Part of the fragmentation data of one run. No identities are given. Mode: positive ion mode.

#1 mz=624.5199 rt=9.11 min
477.9838:4 540.0035:12 558.0151:4 622.0289:100 624.5201:15

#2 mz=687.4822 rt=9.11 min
108.0155:1 109.0717:2 123.0517:2 131.0584:2 144.0694:1 149.1066:1 161.1092:2 163.1208:1 169.9738:14 184.0502:2 339.1826:1 350.2927:4 355.1765:2 357.1907:1 369.1900:2 370.1951:2 371.2097:8 372.2143:3 373.2203:1 387.2061:2 414.2918:2 431.2366:7 432.2343:2 433.2539:2 438.2907:1 485.2754:1 625.4320:2 627.4625:9 628.4636:3 629.4681:3 684.4706:3 684.6108:4 685.3254:1 685.4562:11 685.5145:4 687.4837:100

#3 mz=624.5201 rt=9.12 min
477.9854:4 540.0038:11 558.0151:3 622.0285:100 624.5201:18

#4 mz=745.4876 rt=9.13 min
184.0517:46 185.0551:2 309.2296:2 428.3674:8 429.3715:3 469.2748:2 493.2746:22 494.2765:7 495.2829:2 688.4819:1 745.4890:100

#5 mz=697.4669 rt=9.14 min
104.0766:2 121.0707:1 132.0744:3 135.0875:1 137.0304:1 161.1123:1 193.1045:1 197.0763:1 201.1044:1 213.1082:1 231.1246:1 262.2388:1 270.1777:1 279.1557:1 315.1803:1 329.1971:1 355.0592:1 355.1786:2 359.0135:1 369.1956:16 370.1998:2 383.3611:2 387.2051:3 429.2187:8 430.2234:3 570.4869:1 588.4960:1 637.4459:4 638.4493:3 639.4652:1 694.4534:1 694.5266:12 694.6184:1 695.3730:1 695.5274:9 697.4656:100

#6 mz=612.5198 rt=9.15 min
84.9941:22 85.9976:1 95.0528:2 97.0689:2 109.0705:2 121.0721:2 123.0880:1 135.0888:2 144.0760:5 151.0494:2 153.1380:1 163.0514:4 165.0680:5 171.0428:1 177.0703:3 177.1410:6 189.0710:1 195.1537:9 196.1575:1 203.0876:2 239.2215:4 257.2325:5 273.1713:2 275.2443:1 283.1562:2 295.1778:2 297.1937:27 298.1972:6 301.1693:5 333.1955:12 334.2005:2 356.2702:2 357.1942:2 609.4171:1 610.5067:5 612.5200:100

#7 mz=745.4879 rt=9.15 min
184.0521:75 185.0558:4 428.3687:11 429.3711:3 469.2745:4 493.2751:17 494.2762:5 495.2842:3 517.2721:2 687.4827:3 745.4880:100

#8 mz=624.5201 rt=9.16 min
477.9847:5 540.0044:13 558.0159:4 622.0291:100 624.5201:17

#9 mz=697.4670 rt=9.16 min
84.9943:5 104.0748:15 123.0892:3 132.0750:8 145.0757:3 147.0945:3 147.9877:5 149.1063:5 161.1063:4 177.1411:3 181.0599:3 187.1279:3 255.1943:3 291.1768:3 309.2063:4 337.1465:4 355.0585:6 355.1798:13 369.1945:14 383.3544:4 384.3592:4 389.2570:3 415.1979:5 429.2197:23 430.2209:4 441.2401:5 518.4938:3 544.4024:3 570.4865:4 571.4862:3 575.4336:5 637.4534:5 639.4506:9 694.5276:55 695.5273:42 697.4677:100

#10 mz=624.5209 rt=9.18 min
477.9851:4 540.0040:13 558.0137:4 622.0289:100 624.5197:23

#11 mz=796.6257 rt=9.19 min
104.0758:8 132.0744:3 184.0520:100 185.0549:5 794.6088:4 796.6254:5

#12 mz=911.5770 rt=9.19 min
104.0770:2 132.0721:1 184.0527:1 207.9785:1 309.2307:1 314.2686:1 321.3047:1 423.2226:1 510.3838:1 515.2560:1 579.2565:1 593.4211:1 655.3354:3 656.3325:1 659.3616:7 660.3654:2 687.4843:1 688.4800:1 745.4903:3 746.4992:1 749.5217:1 851.5604:1 852.5734:1 892.6345:1 893.6324:1 908.6462:1 908.6915:1 908.7775:1 909.5072:2 909.5937:2 909.6953:1 909.7751:1 911.5759:100

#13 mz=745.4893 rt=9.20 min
184.0521:50 185.0557:3 313.2618:2 428.3678:4 429.3713:2 489.2414:6 490.2471:2 497.3048:17 498.3088:5 743.5694:2 745.4892:100

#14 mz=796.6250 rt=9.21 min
104.0755:10 132.0744:4 184.0518:100 185.0554:5 794.6038:3 796.6232:5

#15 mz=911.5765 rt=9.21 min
104.0764:3 132.0748:1 184.0518:4 207.9823:2 305.9736:1 313.2685:1 314.2674:1 339.1865:1 497.3084:2 510.3942:2 515.2592:3 516.2643:1 518.4993:1 535.2715:1 639.2894:2 655.3406:3 656.3340:1 659.3596:6 660.3789:1 683.5220:2 685.4666:1 687.4747:1 745.4879:26 746.4911:10 747.5040:3 750.5611:1 771.4839:1 851.5568:1 893.6246:1 907.8014:1 908.6620:1 908.7180:2 908.7958:2 909.5302:2 909.7208:1 911.5746:100

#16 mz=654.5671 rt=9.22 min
84.9942:13 109.0716:3 123.0884:3 140.0205:4 144.0756:5 145.0268:3 149.1049:3 165.0671:5 177.0688:3 237.2012:4 239.2220:3 262.2373:12 273.1705:3 280.2498:5 283.1615:3 301.1677:3 311.1498:5 325.1305:16 326.1317:3 333.1980:12 334.1953:4 339.1472:2 339.1808:3 339.2421:15 340.2518:3 355.1794:14 356.1833:6 398.3221:3 399.2029:3 401.2620:2 500.4798:23 501.4809:5 518.4896:32 519.4939:8 651.5388:4 654.5675:100

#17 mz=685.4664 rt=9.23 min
187.0907:1 189.1062:1 213.1088:1 297.1710:1 329.2010:1 343.1771:1 369.1953:19 370.1983:4 387.2074:2 388.2097:1 429.2187:10 430.2227:2 625.4438:5 626.4478:3 682.5990:1 683.5997:1 685.4664:100

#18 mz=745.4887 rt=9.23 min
184.0524:18 185.0555:1 239.2197:1 243.0696:1 305.2002:1 313.2636:2 314.2652:1 428.3696:1 475.3203:1 489.2419:8 490.2455:2 497.3050:18 498.3104:5 499.3116:1 685.4656:1 686.4659:1 742.5883:1 745.4884:100

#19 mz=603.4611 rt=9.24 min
127.0467:14 131.0580:10 167.0625:15 169.0789:35 171.0941:27 173.0731:11 181.0800:11 185.0756:22 185.1111:12 187.0903:15 195.0960:49 197.0759:81 198.0800:14 213.1088:86 214.1122:11 215.0878:13 223.0932:15 229.1050:14 231.1203:22 237.1481:21 241.1064:13 245.1378:22 251.1623:15 253.1441:28 255.1580:13 261.1488:18 269.1775:12 279.1609:75 280.1638:15 297.1727:85 298.1737:19 311.1886:40 315.1835:17 329.2008:100 330.2037:22 347.2122:27

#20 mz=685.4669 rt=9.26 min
213.1089:1 231.1206:1 297.1720:1 329.2008:2 343.1778:1 369.1953:22 370.1988:5 371.2025:1 387.2069:3 388.2095:1 429.2192:10 430.2226:3 625.4440:6 626.4467:2 682.5977:1 685.4666:100

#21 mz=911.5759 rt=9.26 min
104.0754:1 313.2629:1 314.2672:1 655.3314:2 656.3383:1 659.3608:6 660.3694:2 749.5209:1 750.5230:1 911.5761:100

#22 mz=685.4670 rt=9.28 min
187.0906:1 213.1088:1 297.1720:1 329.2004:1 369.1953:21 370.1989:4 371.2032:1 387.2077:3 388.2097:1 429.2196:10 430.2225:2 625.4450:6 626.4490:3 682.5969:1 685.4668:100

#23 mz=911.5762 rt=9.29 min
104.0757:3 184.0499:2 259.1547:1 313.2630:2 314.2638:1 359.2480:1 415.1687:2 419.2465:1 471.2303:1 510.3918:2 515.2598:2 516.2578:1 518.3466:3 527.3037:2 536.3536:1 655.3333:3 656.3336:1 659.3646:7 660.3725:2 685.4670:6 686.4642:2 745.4895:1 746.4864:1 749.5242:1 774.5319:1 851.5735:2 852.5554:1 892.6502:1 907.7934:1 908.5812:1 908.6870:1 908.7960:2 909.5579:1 909.6599:1 909.8190:1 911.5769:100

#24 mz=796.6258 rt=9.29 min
104.0758:8 184.0520:100 185.0552:6 796.6259:6

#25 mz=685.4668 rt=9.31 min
213.1082:1 297.1735:1 329.2018:1 343.1792:1 369.1961:20 370.1998:5 371.2031:1 387.2078:3 388.2116:1 429.2191:16 430.2225:3 625.4451:5 626.4483:2 682.6021:2 683.6031:1 685.4667:100

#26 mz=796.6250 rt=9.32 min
104.0760:6 184.0520:100 185.0557:5 796.6249:6

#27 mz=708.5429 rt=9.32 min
95.0525:17 97.0661:17 184.0511:100 213.1080:14 231.1187:15 280.1184:15 297.1693:44 301.2030:15 309.2378:18 313.1591:20 329.1986:40 339.1859:21 347.2142:31 348.2154:14 355.1774:16 369.1955:58 388.2676:19 390.2907:58 391.2920:20 401.2207:32 404.2780:16 429.2197:50 430.2264:18 452.2760:27 454.2908:56 455.2924:21 644.5157:22 646.5402:61 647.5438:25 651.4565:16 705.4755:33 705.5064:40 705.5792:33 706.4241:16 706.4948:41 706.5967:19

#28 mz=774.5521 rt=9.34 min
184.0516:5 185.0555:1 346.2622:2 612.4977:2 613.5009:1 771.5050:2 772.5098:1 774.5513:100

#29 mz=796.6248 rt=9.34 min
104.0755:7 184.0520:100 185.0549:5 796.6243:7

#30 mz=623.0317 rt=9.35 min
165.1418:5 207.1535:4 289.9285:4 291.9252:4 331.9417:5 333.9374:5 351.9504:4 355.1800:11 393.9636:15 395.9608:4 413.9691:7 415.9664:8 455.9813:14 457.9793:4 475.9899:15 477.9843:30 540.0023:75 541.0053:7 558.0172:22 559.0190:5 623.0311:100

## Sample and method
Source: Sarcophyton glaucum
MS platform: maXis
Sample: method: C18 reverse phase, ESI positive, maXis; latitude and longitude as deposited: 7.54 N, 134.47 E; material: soft coral tissue, dried; extract: dichloromethane-methanol (1:1); genotype: clade F
Study: Sarcophyton coral samples from Palau
Repository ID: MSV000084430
